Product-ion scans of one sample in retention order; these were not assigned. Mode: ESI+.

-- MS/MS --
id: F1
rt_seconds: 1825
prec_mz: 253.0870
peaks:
#1 235.1484 / 999
#2 196.1045 / 797
#3 236.1365 / 442
#4 138.0488 / 293
#5 210.9537 / 238
#6 178.0800 / 173
#7 194.9856 / 121
#8 193.0497 / 98
#9 139.0794 / 61
#10 180.1158 / 58
#11 210.1422 / 50
#12 207.1631 / 44
#13 181.1335 / 32
#14 151.0966 / 29

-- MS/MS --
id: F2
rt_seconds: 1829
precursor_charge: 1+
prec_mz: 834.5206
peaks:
#1 747.4998 / 999
#2 775.6239 / 599
#3 649.5638 / 422
#4 183.9836 / 340
#5 816.5389 / 278
#6 774.7191 / 128
#7 550.2233 / 126
#8 207.9127 / 82
#9 357.0315 / 63
#10 748.6307 / 62
#11 651.5754 / 62
#12 693.4844 / 60
#13 776.6881 / 52
#14 736.6802 / 49

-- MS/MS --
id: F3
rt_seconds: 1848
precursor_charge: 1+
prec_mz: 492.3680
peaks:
#1 125.9348 / 999
#2 474.3601 / 699
#3 447.3351 / 239
#4 475.3360 / 60
#5 432.2126 / 33
#6 349.3693 / 21

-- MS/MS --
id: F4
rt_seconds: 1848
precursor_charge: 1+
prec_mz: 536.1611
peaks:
#1 299.0594 / 999
#2 149.0437 / 546
#3 281.0490 / 534
#4 344.9738 / 322
#5 167.0542 / 205
#6 415.0339 / 151
#7 359.0255 / 135
#8 225.0410 / 85
#9 223.0619 / 78
#10 221.0825 / 77
#11 239.0927 / 65
#12 341.0147 / 54
#13 326.9630 / 42
#14 283.0275 / 25

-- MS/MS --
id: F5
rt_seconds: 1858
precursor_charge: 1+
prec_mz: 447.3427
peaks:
#1 289.1552 / 999
#2 430.9308 / 949
#3 141.0483 / 692
#4 307.1512 / 407
#5 429.3420 / 402
#6 387.0068 / 235
#7 85.0620 / 224
#8 335.2899 / 207
#9 99.1340 / 147
#10 279.1492 / 146
#11 149.0105 / 131
#12 411.4653 / 122
#13 343.0778 / 114
#14 349.3248 / 78

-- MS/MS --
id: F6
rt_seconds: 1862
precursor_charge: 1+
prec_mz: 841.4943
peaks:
#1 184.0720 / 999
#2 841.4926 / 159
#3 185.0759 / 104
#4 146.9805 / 75
#5 385.2702 / 71
#6 359.2561 / 57
#7 573.4818 / 55
#8 669.4794 / 46
#9 697.4714 / 46
#10 207.9962 / 38
#11 120.9660 / 31
#12 656.5719 / 29
#13 463.1895 / 29
#14 551.4967 / 28

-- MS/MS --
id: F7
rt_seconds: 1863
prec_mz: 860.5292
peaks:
#1 184.0720 / 999
#2 207.9964 / 220
#3 773.4962 / 98
#4 485.2015 / 76
#5 185.0760 / 67
#6 483.1889 / 54
#7 120.9653 / 43
#8 653.5496 / 40
#9 501.1819 / 36
#10 675.5325 / 35
#11 104.1068 / 30
#12 740.9065 / 28
#13 565.7578 / 27
#14 291.0096 / 24

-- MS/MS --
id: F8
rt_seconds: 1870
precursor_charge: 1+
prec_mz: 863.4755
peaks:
#1 505.1814 / 999
#2 479.1522 / 626
#3 845.4266 / 130
#4 407.2181 / 104
#5 381.1595 / 98
#6 487.1806 / 51
#7 461.2431 / 49

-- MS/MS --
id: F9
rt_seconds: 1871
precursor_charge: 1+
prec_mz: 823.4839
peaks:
#1 385.2823 / 999
#2 805.5067 / 724
#3 764.6871 / 589
#4 359.2150 / 420
#5 497.4408 / 387
#6 184.0903 / 350
#7 496.3817 / 325
#8 749.6221 / 224
#9 787.1456 / 176
#10 731.4868 / 164
#11 682.6372 / 160
#12 788.2931 / 157
#13 765.4746 / 153
#14 267.1930 / 152

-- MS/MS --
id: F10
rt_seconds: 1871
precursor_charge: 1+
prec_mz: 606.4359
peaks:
#1 184.0719 / 999
#2 104.1064 / 330
#3 185.0755 / 206
#4 186.0762 / 128
#5 545.2935 / 98
#6 105.1096 / 95
#7 606.4299 / 79
#8 588.4243 / 76
#9 334.2383 / 41
#10 95.0850 / 40
#11 167.9784 / 28
#12 109.1006 / 22
#13 352.2486 / 20

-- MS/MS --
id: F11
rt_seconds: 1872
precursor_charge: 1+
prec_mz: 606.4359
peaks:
#1 588.4432 / 999
#2 184.0746 / 290
#3 545.2656 / 161
#4 589.3913 / 56
#5 185.0893 / 50
#6 546.3162 / 30
#7 186.1010 / 25
#8 548.2505 / 23
#9 570.4273 / 22

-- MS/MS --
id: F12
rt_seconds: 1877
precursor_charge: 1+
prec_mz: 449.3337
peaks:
#1 431.2491 / 999
#2 389.2584 / 888
#3 433.1438 / 637
#4 392.8822 / 473
#5 432.2554 / 451
#6 404.3482 / 406
#7 391.2055 / 380
#8 347.0665 / 247
#9 295.2087 / 178
#10 390.1882 / 175
#11 361.2984 / 160
#12 285.1697 / 146
#13 379.3638 / 138
#14 351.2782 / 127

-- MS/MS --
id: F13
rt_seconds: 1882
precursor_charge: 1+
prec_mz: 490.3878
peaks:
#1 391.2185 / 999
#2 473.3945 / 178
#3 472.3069 / 138
#4 445.2573 / 61
#5 427.2679 / 58
#6 402.0352 / 58
#7 431.1821 / 48
#8 432.2057 / 46
#9 409.0358 / 38
#10 455.3331 / 36
#11 318.1729 / 36
#12 434.2914 / 34
#13 385.3293 / 34
#14 224.1345 / 31

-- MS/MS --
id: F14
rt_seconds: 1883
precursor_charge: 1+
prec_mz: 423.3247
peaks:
#1 165.0635 / 999
#2 405.3149 / 504
#3 205.0782 / 383
#4 203.1604 / 337
#5 245.1981 / 312
#6 259.2197 / 282
#7 271.1838 / 269
#8 341.2198 / 265
#9 217.1438 / 152
#10 191.1631 / 145
#11 177.1475 / 131
#12 273.1839 / 128
#13 233.1545 / 112
#14 179.0486 / 111

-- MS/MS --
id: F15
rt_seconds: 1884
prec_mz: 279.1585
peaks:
#1 207.1074 / 999
#2 166.9631 / 844
#3 236.1428 / 732
#4 222.1165 / 377
#5 205.1003 / 308
#6 261.1478 / 236
#7 149.0401 / 221
#8 164.1147 / 178
#9 221.1991 / 145
#10 124.1231 / 117
#11 262.1879 / 114
#12 150.0462 / 82
#13 219.1659 / 60
#14 153.1452 / 45

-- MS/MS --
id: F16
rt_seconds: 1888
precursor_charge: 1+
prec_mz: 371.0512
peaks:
#1 328.9478 / 999
#2 259.1099 / 267
#3 311.0937 / 238
#4 353.1215 / 237
#5 195.0267 / 215
#6 355.0226 / 149
#7 294.9214 / 143
#8 241.0322 / 108
#9 129.0716 / 89
#10 146.9656 / 68
#11 329.8954 / 64
#12 269.0902 / 58
#13 312.2059 / 53
#14 286.8468 / 38

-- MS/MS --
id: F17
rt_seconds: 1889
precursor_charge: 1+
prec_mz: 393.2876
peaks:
#1 281.1500 / 999
#2 148.9490 / 731
#3 149.9955 / 719
#4 280.1702 / 689
#5 151.0062 / 412
#6 333.2818 / 332
#7 375.3047 / 257
#8 114.0748 / 196
#9 262.1523 / 144
#10 168.0468 / 141
#11 279.1551 / 134
#12 263.1273 / 118
#13 166.9885 / 98
#14 169.0679 / 79

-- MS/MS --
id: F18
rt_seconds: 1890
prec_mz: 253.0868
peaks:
#1 235.1554 / 999
#2 196.1134 / 571
#3 236.1210 / 391
#4 138.0686 / 280
#5 210.8854 / 201
#6 178.0811 / 156
#7 195.1801 / 88
#8 193.1681 / 51
#9 194.2012 / 47
#10 221.1929 / 44
#11 98.1361 / 35
#12 139.0561 / 30
#13 154.1700 / 28
#14 151.0589 / 22

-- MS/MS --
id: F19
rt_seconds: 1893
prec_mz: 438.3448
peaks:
#1 393.2604 / 999
#2 392.2566 / 183
#3 420.2145 / 111
#4 421.2621 / 59
#5 379.0389 / 21

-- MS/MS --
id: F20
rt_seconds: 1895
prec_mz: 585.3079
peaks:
#1 567.4718 / 999
#2 524.3702 / 716
#3 527.4351 / 628
#4 542.4800 / 506
#5 195.0439 / 480
#6 568.4974 / 369
#7 502.7572 / 364
#8 566.5627 / 310
#9 525.2543 / 297
#10 526.4330 / 295
#11 563.7131 / 255
#12 541.1501 / 250
#13 521.5127 / 237
#14 461.2544 / 235

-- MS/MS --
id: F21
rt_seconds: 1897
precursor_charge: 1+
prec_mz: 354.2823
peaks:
#1 103.0449 / 999
#2 175.0374 / 596
#3 337.1740 / 307
#4 336.2572 / 85
#5 267.0360 / 32

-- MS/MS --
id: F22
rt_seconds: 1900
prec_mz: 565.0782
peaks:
#1 195.0343 / 999
#2 371.0513 / 516
#3 329.0043 / 330
#4 353.0435 / 122
#5 310.9952 / 106
#6 184.0706 / 77
#7 268.9519 / 70
#8 343.6617 / 63
#9 116.9674 / 63
#10 124.8329 / 62
#11 320.8606 / 62
#12 118.9179 / 55
#13 118.9236 / 47

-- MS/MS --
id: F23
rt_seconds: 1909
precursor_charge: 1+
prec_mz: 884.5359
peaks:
#1 184.0720 / 999
#2 797.5003 / 239
#3 509.2021 / 167
#4 483.1859 / 152
#5 332.7582 / 34
#6 442.6949 / 34
#7 509.3753 / 32
#8 191.1447 / 31
#9 197.8436 / 30
#10 432.3593 / 30
#11 124.9997 / 29
#12 293.7926 / 28
#13 173.1920 / 27
#14 385.6851 / 26

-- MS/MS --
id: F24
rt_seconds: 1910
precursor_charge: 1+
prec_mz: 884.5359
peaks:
#1 509.2277 / 999
#2 797.5250 / 879
#3 866.5193 / 778
#4 483.1712 / 620
#5 699.5562 / 281
#6 628.1193 / 253
#7 867.4152 / 203
#8 478.3716 / 186
#9 798.5613 / 173
#10 810.6216 / 168
#11 848.4479 / 145
#12 743.5670 / 144
#13 825.5162 / 136
#14 184.0391 / 132

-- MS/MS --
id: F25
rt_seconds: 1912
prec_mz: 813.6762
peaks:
#1 183.9868 / 999
#2 628.5801 / 731
#3 795.5741 / 314
#4 627.5270 / 97
#5 754.5272 / 69
#6 673.5944 / 65
#7 796.5836 / 61
#8 714.4376 / 58
#9 185.0006 / 56
#10 755.5834 / 54
#11 756.6594 / 46
#12 728.5665 / 41
#13 655.5716 / 39
#14 715.5656 / 38

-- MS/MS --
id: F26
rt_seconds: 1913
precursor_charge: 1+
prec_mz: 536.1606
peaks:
#1 299.0594 / 999
#2 149.0437 / 580
#3 281.0490 / 527
#4 344.9738 / 376
#5 167.0541 / 219
#6 415.0333 / 128
#7 359.0257 / 125
#8 221.0824 / 102
#9 225.0411 / 88
#10 223.0619 / 79
#11 239.0928 / 64
#12 341.0153 / 57
#13 326.9629 / 48
#14 104.1064 / 41

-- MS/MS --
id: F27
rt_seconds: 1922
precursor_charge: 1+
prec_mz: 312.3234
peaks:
#1 295.1486 / 999
#2 294.1912 / 720
#3 252.1480 / 493
#4 253.0591 / 437
#5 239.1629 / 277
#6 257.1915 / 259
#7 270.2165 / 231
#8 109.0550 / 219
#9 276.2047 / 197
#10 267.1224 / 189
#11 254.3118 / 184
#12 271.1333 / 165
#13 125.1370 / 164
#14 153.1603 / 161

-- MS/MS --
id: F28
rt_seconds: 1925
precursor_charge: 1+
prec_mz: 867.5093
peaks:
#1 385.2035 / 999
#2 849.4746 / 610
#3 682.6294 / 441
#4 808.6692 / 259
#5 695.4714 / 258
#6 483.3367 / 190
#7 807.4844 / 175
#8 482.3188 / 124
#9 782.5686 / 124
#10 311.1735 / 108
#11 850.4556 / 106
#12 775.5685 / 94
#13 507.1425 / 86
#14 769.5287 / 78

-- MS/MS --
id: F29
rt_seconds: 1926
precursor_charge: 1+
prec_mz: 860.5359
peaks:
#1 184.0718 / 999
#2 207.9962 / 350
#3 485.1991 / 238
#4 483.1850 / 194
#5 185.0748 / 104
#6 503.2108 / 80
#7 501.1954 / 75
#8 773.4880 / 67
#9 509.1969 / 59
#10 120.9646 / 54
#11 677.4703 / 50
#12 653.5530 / 44
#13 124.9989 / 38
#14 510.2074 / 38

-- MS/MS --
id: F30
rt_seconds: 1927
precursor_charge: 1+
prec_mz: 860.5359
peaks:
#1 483.1819 / 999
#2 485.2012 / 977
#3 675.6710 / 717
#4 842.5842 / 368
#5 459.2089 / 281
#6 773.5214 / 257
#7 509.2735 / 229
#8 801.5317 / 184
#9 843.4911 / 175
#10 824.6702 / 160
#11 800.5586 / 156
#12 787.4852 / 137
#13 503.3326 / 133
#14 838.3716 / 132

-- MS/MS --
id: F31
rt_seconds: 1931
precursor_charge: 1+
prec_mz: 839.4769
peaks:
#1 481.2773 / 999
#2 654.5524 / 940
#3 479.1616 / 899
#4 821.4336 / 443
#5 505.3118 / 385
#6 455.2441 / 285
#7 780.5607 / 216
#8 754.5972 / 166
#9 653.6826 / 131
#10 381.2063 / 101
#11 383.2092 / 83
#12 359.3773 / 71
#13 463.1625 / 70
#14 461.2379 / 69

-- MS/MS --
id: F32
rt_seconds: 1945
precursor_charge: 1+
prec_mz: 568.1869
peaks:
#1 519.0977 / 999
#2 371.0480 / 341
#3 549.3704 / 292
#4 550.4454 / 163
#5 183.9717 / 70
#6 551.4127 / 49
#7 519.9540 / 25
#8 523.3679 / 25
#9 505.3687 / 24

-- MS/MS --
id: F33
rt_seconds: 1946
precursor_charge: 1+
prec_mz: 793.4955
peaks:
#1 184.0721 / 999
#2 337.2719 / 385
#3 793.4959 / 339
#4 621.4841 / 222
#5 311.2561 / 142
#6 359.2545 / 114
#7 185.0755 / 113
#8 285.2188 / 107
#9 547.4440 / 60
#10 95.0847 / 59
#11 691.5999 / 41
#12 612.6667 / 40
#13 697.5601 / 39
#14 242.9884 / 39

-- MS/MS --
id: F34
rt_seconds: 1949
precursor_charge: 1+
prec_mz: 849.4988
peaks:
#1 385.2285 / 999
#2 831.5643 / 613
#3 311.3329 / 137
#4 695.5731 / 116
#5 293.2198 / 85
#6 465.2805 / 79
#7 775.6147 / 77
#8 521.3672 / 72
#9 383.3309 / 59
#10 762.6099 / 54
#11 466.3367 / 52
#12 789.4896 / 50
#13 621.4651 / 46
#14 719.1686 / 44

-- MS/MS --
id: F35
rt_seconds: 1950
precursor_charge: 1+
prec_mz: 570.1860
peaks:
#1 552.5596 / 999
#2 553.4119 / 830
#3 521.1570 / 687
#4 285.2393 / 528
#5 286.2488 / 419
#6 373.0758 / 254
#7 528.4461 / 222
#8 511.3828 / 210
#9 510.5145 / 178
#10 525.3907 / 160
#11 373.8604 / 153
#12 494.2384 / 143
#13 513.9739 / 135
#14 137.0338 / 120

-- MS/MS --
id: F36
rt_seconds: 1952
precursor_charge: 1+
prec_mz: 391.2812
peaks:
#1 148.9560 / 999
#2 279.1004 / 962
#3 113.0918 / 316
#4 167.0393 / 184
#5 261.1598 / 176
#6 71.0455 / 137
#7 373.2430 / 37
#8 289.1968 / 26
#9 331.2243 / 22
#10 233.1299 / 21

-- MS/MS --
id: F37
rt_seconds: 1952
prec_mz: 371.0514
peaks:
#1 195.0346 / 999
#2 116.9673 / 147
#3 329.0048 / 107
#4 310.9945 / 95
#5 268.9477 / 74
#6 371.0515 / 60
#7 353.0415 / 45
#8 129.0538 / 31
#9 159.0138 / 27
#10 111.0433 / 26
#11 192.8957 / 21

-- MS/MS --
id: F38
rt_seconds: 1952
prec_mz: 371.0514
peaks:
#1 259.0919 / 999
#2 328.9418 / 524
#3 354.9767 / 334
#4 241.0571 / 300
#5 129.0420 / 298
#6 146.9837 / 247
#7 353.0660 / 182
#8 194.9885 / 151
#9 311.1067 / 78
#10 294.9251 / 66
#11 111.0698 / 66
#12 268.9453 / 30
#13 353.9610 / 25
#14 286.9741 / 22

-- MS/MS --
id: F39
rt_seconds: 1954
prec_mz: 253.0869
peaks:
#1 235.1660 / 999
#2 196.1086 / 688
#3 236.1641 / 382
#4 138.0828 / 326
#5 211.0691 / 183
#6 178.1931 / 177
#7 195.0401 / 140
#8 194.2039 / 89
#9 193.1198 / 85
#10 210.2667 / 42
#11 179.1135 / 39
#12 98.0389 / 38
#13 140.1804 / 34
#14 217.1898 / 33

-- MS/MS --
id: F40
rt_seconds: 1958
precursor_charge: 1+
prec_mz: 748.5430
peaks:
#1 184.0458 / 999
#2 730.5441 / 373
#3 364.2967 / 153
#4 650.5980 / 49
#5 385.2796 / 47
#6 496.3980 / 37
#7 184.8131 / 37
#8 607.5685 / 29

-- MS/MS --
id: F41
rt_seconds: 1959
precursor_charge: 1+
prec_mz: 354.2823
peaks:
#1 103.0048 / 999
#2 175.0422 / 603
#3 337.1789 / 343
#4 336.2380 / 116
#5 266.8907 / 61
#6 309.1887 / 20

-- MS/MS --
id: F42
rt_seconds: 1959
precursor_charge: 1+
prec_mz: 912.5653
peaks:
#1 509.1997 / 999
#2 510.2034 / 952
#3 527.2098 / 607
#4 528.2130 / 574
#5 838.4283 / 437
#6 385.2705 / 385
#7 176.9910 / 118
#8 184.0720 / 104
#9 124.9364 / 98
#10 583.2388 / 86
#11 584.2407 / 84
#12 373.2074 / 82
#13 198.9730 / 55
#14 374.2115 / 47

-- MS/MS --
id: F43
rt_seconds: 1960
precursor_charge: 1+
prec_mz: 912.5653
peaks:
#1 385.2712 / 999
#2 510.1998 / 377
#3 509.1901 / 307
#4 838.4725 / 88
#5 867.4415 / 74
#6 511.2250 / 71
#7 528.2938 / 60
#8 894.5304 / 45
#9 849.5936 / 40
#10 386.2368 / 22
#11 527.1613 / 22

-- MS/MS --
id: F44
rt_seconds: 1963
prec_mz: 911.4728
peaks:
#1 509.2068 / 999
#2 510.1925 / 242
#3 837.4696 / 131
#4 527.1912 / 28
#5 893.5759 / 28

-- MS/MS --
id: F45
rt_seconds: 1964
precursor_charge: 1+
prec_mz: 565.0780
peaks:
#1 195.0346 / 999
#2 329.0046 / 234
#3 371.0509 / 234
#4 116.9670 / 138
#5 104.1062 / 104
#6 184.0719 / 87
#7 310.9946 / 82
#8 353.0421 / 78
#9 268.9481 / 55
#10 305.2710 / 37
#11 197.9957 / 34
#12 306.0200 / 33
#13 508.3274 / 32
#14 159.8562 / 30

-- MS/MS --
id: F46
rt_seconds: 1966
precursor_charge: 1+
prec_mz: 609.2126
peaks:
#1 591.4331 / 999
#2 355.1072 / 932
#3 565.5239 / 279
#4 549.0900 / 266
#5 550.9337 / 254
#6 592.3776 / 158
#7 353.3771 / 126
#8 251.1657 / 116
#9 477.3485 / 115
#10 281.0634 / 107
#11 421.2247 / 105
#12 537.4120 / 105
#13 184.1240 / 104
#14 545.2761 / 103

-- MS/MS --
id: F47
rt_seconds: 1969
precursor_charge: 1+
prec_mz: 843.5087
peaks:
#1 825.4658 / 999
#2 658.5710 / 872
#3 184.0232 / 565
#4 784.3584 / 448
#5 387.3642 / 358
#6 671.6324 / 302
#7 807.4600 / 241
#8 359.2498 / 227
#9 361.2980 / 216
#10 826.7285 / 128
#11 559.3982 / 125
#12 792.1471 / 122
#13 751.5532 / 119
#14 656.7111 / 91

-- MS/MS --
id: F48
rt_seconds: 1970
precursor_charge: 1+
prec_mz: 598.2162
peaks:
#1 521.1979 / 999
#2 580.4993 / 286
#3 373.0663 / 268
#4 371.1647 / 146
#5 581.4989 / 140
#6 538.3367 / 108
#7 500.4230 / 90
#8 359.2414 / 82
#9 436.4929 / 71
#10 535.4082 / 70
#11 373.8156 / 69
#12 546.1321 / 65
#13 522.4454 / 55
#14 372.4004 / 55

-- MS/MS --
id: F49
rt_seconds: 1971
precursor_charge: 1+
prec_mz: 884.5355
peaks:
#1 866.5164 / 999
#2 825.6366 / 876
#3 797.5872 / 833
#4 824.7355 / 640
#5 385.2436 / 510
#6 848.4216 / 454
#7 699.6255 / 325
#8 681.7991 / 297
#9 339.1982 / 285
#10 800.1320 / 269
#11 826.6272 / 243
#12 584.6108 / 241
#13 822.8680 / 238
#14 599.1483 / 228

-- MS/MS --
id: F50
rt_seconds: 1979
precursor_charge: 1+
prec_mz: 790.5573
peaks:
#1 184.0720 / 999
#2 277.1779 / 712
#3 617.4733 / 291
#4 649.4997 / 131
#5 249.1831 / 108
#6 137.0587 / 94
#7 185.0756 / 82
#8 605.5461 / 59
#9 231.1726 / 50
#10 405.1981 / 48
#11 406.2020 / 37
#12 320.2205 / 37
#13 295.1879 / 30
#14 351.2145 / 25

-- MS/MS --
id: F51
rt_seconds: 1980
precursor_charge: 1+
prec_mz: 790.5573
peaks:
#1 605.5469 / 999
#2 649.5095 / 748
#3 758.4651 / 284
#4 617.4545 / 86
#5 184.0319 / 66
#6 772.4097 / 42
#7 406.1688 / 25
#8 405.1698 / 24
#9 773.4878 / 23
#10 650.5464 / 23
#11 481.3377 / 22
#12 618.3610 / 21

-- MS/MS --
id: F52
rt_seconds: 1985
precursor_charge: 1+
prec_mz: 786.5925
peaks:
#1 184.0126 / 999
#2 601.5592 / 230
#3 768.6008 / 173
#4 645.5627 / 147
#5 727.5345 / 140
#6 786.5962 / 75
#7 728.5527 / 70
#8 769.5541 / 70
#9 185.0068 / 67
#10 568.3263 / 53
#11 569.5427 / 51
#12 743.5380 / 47
#13 662.6290 / 44
#14 627.7654 / 42

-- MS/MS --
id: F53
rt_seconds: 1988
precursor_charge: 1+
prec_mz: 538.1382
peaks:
#1 521.1241 / 999
#2 505.0446 / 296
#3 520.4404 / 213
#4 282.9936 / 113
#5 281.1229 / 106
#6 281.9498 / 51
#7 479.2698 / 28
#8 493.2699 / 23
#9 298.2060 / 23
#10 337.3727 / 22
#11 184.0948 / 22

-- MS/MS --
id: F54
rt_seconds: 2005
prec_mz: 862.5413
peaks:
#1 775.5305 / 999
#2 803.4987 / 870
#3 677.6749 / 856
#4 844.7292 / 837
#5 721.5552 / 610
#6 483.1784 / 578
#7 509.2612 / 554
#8 485.1699 / 553
#9 862.5514 / 497
#10 487.3266 / 440
#11 593.3352 / 387
#12 802.7356 / 365
#13 184.0757 / 321
#14 780.7507 / 264

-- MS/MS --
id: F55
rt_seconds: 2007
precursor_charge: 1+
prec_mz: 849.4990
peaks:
#1 385.2247 / 999
#2 831.5194 / 444
#3 311.2719 / 136
#4 293.1914 / 128
#5 695.6377 / 101
#6 465.3124 / 73
#7 621.5944 / 68
#8 387.2360 / 67
#9 757.4878 / 60
#10 603.4735 / 58
#11 775.6233 / 55
#12 521.3340 / 53
#13 383.2628 / 51
#14 184.1281 / 40

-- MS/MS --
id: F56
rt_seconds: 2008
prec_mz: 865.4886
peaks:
#1 505.2321 / 999
#2 481.1952 / 595
#3 847.5757 / 134
#4 407.2494 / 128
#5 383.2241 / 78
#6 507.2270 / 65
#7 487.3056 / 47
#8 463.2976 / 43
#9 479.2009 / 39
#10 506.1447 / 26

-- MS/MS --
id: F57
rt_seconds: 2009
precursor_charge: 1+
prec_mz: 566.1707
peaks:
#1 549.4708 / 999
#2 548.3590 / 856
#3 183.9988 / 324
#4 509.2870 / 139
#5 522.2620 / 112
#6 550.5358 / 109
#7 299.9717 / 104
#8 507.2577 / 103
#9 373.0194 / 83
#10 521.5052 / 70
#11 283.2242 / 69
#12 525.0007 / 64
#13 437.9343 / 59
#14 531.6500 / 45

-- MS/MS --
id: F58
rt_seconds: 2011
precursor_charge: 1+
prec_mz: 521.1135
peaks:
#1 503.3389 / 999
#2 502.4319 / 484
#3 280.9828 / 362
#4 461.1170 / 298
#5 463.2209 / 297
#6 223.0408 / 272
#7 237.1252 / 202
#8 504.9015 / 189
#9 184.0690 / 188
#10 446.5010 / 155
#11 476.3981 / 138
#12 299.0320 / 125
#13 447.3648 / 124
#14 293.1912 / 115

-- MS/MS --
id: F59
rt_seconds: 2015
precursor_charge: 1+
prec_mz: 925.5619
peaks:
#1 541.3359 / 999
#2 907.5485 / 525
#3 287.0640 / 106
#4 523.1860 / 73
#5 851.4030 / 69
#6 385.3613 / 57
#7 865.5831 / 45
#8 895.5278 / 42
#9 484.3252 / 40
#10 740.7257 / 40
#11 908.5034 / 40
#12 522.2413 / 38
#13 890.7306 / 32
#14 784.5358 / 32

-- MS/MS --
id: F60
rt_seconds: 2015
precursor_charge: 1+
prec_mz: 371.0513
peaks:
#1 328.9662 / 999
#2 259.0985 / 341
#3 353.0567 / 328
#4 194.9939 / 302
#5 354.9920 / 244
#6 294.9839 / 159
#7 241.1353 / 107
#8 310.9763 / 96
#9 129.0707 / 90
#10 147.0480 / 85
#11 354.1868 / 66
#12 268.9627 / 41
#13 237.1672 / 39
#14 329.9000 / 38

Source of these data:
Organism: Mus musculus
Sample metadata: strain: C57BL/6J; method: LC-MS/MS lipidomics, HSS T3 column, Velos Orbitrap, positive mode; material: lung
Title: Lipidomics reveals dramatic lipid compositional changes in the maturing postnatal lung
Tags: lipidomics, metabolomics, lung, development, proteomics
